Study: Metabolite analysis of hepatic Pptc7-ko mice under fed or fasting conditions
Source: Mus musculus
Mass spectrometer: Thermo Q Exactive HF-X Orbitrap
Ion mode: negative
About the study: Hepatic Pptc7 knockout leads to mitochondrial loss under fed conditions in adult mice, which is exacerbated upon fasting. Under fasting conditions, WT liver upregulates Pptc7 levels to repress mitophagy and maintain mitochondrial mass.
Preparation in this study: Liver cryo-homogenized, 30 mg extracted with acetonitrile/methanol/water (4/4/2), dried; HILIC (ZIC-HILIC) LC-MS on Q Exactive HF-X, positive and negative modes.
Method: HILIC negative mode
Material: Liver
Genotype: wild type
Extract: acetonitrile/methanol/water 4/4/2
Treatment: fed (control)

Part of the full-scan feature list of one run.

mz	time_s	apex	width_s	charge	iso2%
384.8854	696	6.9e5	2	-	-
482.0097	696	6.9e5	3	-	-
420.0210	696	6.8e5	2	-	-
297.1066	696	5.9e5	5	-	-
387.0101	696	4.8e5	4	-	-
434.8131	697	3.8e6	7	-	-
392.8563	697	3.1e6	7	-	-
512.7905	697	9.9e5	5	1	-
373.1015	697	8.4e5	4	-	-
216.9279	698	4.0e6	5	-	-
273.0016	698	1.5e6	5	-	-
334.8797	698	1.2e6	3	-	-
452.8235	698	1.1e6	5	1	-
257.1140	698	1.1e6	5	-	-
198.9172	698	6.0e5	5	-	-
514.7796	698	5.1e5	3	-	-
292.9232	698	9.5e5	3	-	-
255.9125	698	9.4e5	6	-	-
394.8452	698	8.4e5	3	-	-
336.0159	698	8.1e5	5	-	-
159.9644	698	7.4e5	9	-	-
410.8670	698	7.2e5	4	-	-
619.1534	698	4.8e5	4	-	-
236.9024	699	3.5e6	7	-	-
332.8892	699	1.1e6	7	-	-
272.9236	699	1.0e6	7	-	-
435.8127	699	8.6e5	5	-	-
470.8339	699	7.1e5	5	-	-
393.8562	699	5.8e5	7	-	-
454.8121	699	5.6e5	4	-	-
296.8691	699	2.3e6	7	-	-
315.8790	699	1.8e6	7	-	-
174.7962	699	1.1e6	10	-	-
356.9992	699	1.0e6	6	-	-
152.0014	699	9.6e5	10	-	-
316.8757	699	9.3e5	7	-	-
175.0942	699	7.9e5	11	-	-
197.8944	699	7.9e5	8	-	-
579.0270	699	6.5e5	6	-	-
79.0028	699	5.5e5	5	-	-
319.0908	700	4.2e6	5	1	-
510.0269	700	2.9e6	5	1	-
398.1195	700	1.9e6	4	1	-
299.1011	700	1.7e6	5	-	-
573.2195	700	1.4e6	3	-	-
452.0492	700	1.2e6	4	-	-
611.1745	700	1.1e6	4	1	-
166.0171	700	1.1e6	9	-	-
292.0722	700	9.3e5	4	-	-
302.1009	700	8.3e5	4	-	-
416.9659	700	8.1e5	4	-	-
287.0995	700	8.0e5	7	-	-
474.0310	700	7.7e5	5	-	-
430.0606	700	7.6e5	5	-	-
268.9832	700	6.8e5	7	-	-
168.0423	700	6.6e5	4	-	-
256.9098	700	6.2e5	7	-	-
512.0158	700	6.0e5	5	-	-
361.7571	700	5.4e5	6	-	-
571.9830	700	5.3e5	4	-	-
588.0040	700	5.2e5	5	-	-
492.0165	700	5.2e5	5	-	-
313.0041	700	4.8e5	5	-	-
315.7518	700	4.8e5	4	-	-
128.0343	700	4.3e6	16	-	-
101.0234	700	2.7e6	8	-	-
436.0752	700	8.2e5	5	-	-
174.9044	700	5.7e5	11	-	-
158.9382	700	5.0e5	9	-	-
111.0077	701	2.8e6	13	1	-
129.0183	701	1.2e6	13	-	-
114.9352	701	8.4e5	3	-	-
152.9949	701	7.1e5	5	-	-
328.9496	701	6.6e5	5	-	-
184.9849	702	4.1e6	11	-	-
195.0503	702	3.6e6	9	1	-
165.0396	702	2.5e6	10	-	-
248.9834	702	2.2e6	6	-	-
209.0297	702	2.0e6	10	-	-
352.8491	702	1.7e6	9	1	-
87.0077	702	1.6e6	14	-	-
135.0289	702	1.4e6	12	-	-
262.9626	702	1.1e6	5	-	-
275.8719	702	8.6e5	8	-	-
188.9620	702	6.4e5	6	-	-
294.9931	702	6.4e5	4	-	-
176.9429	702	4.6e6	11	-	-
88.9870	702	4.3e6	7	-	-
235.9128	702	3.5e6	11	1	-
236.9102	702	2.4e6	11	-	-
176.9501	702	1.8e6	11	-	-
173.0083	702	1.8e6	9	-	-
147.0290	702	1.7e6	13	-	-
326.9608	702	1.3e6	6	-	-
236.9875	702	1.2e6	6	-	-
652.1035	702	9.3e5	5	-	-
132.0292	702	7.6e5	9	-	-
212.9620	702	6.8e5	6	-	-
338.8864	702	6.6e5	8	-	-
261.1088	702	5.6e5	5	-	-
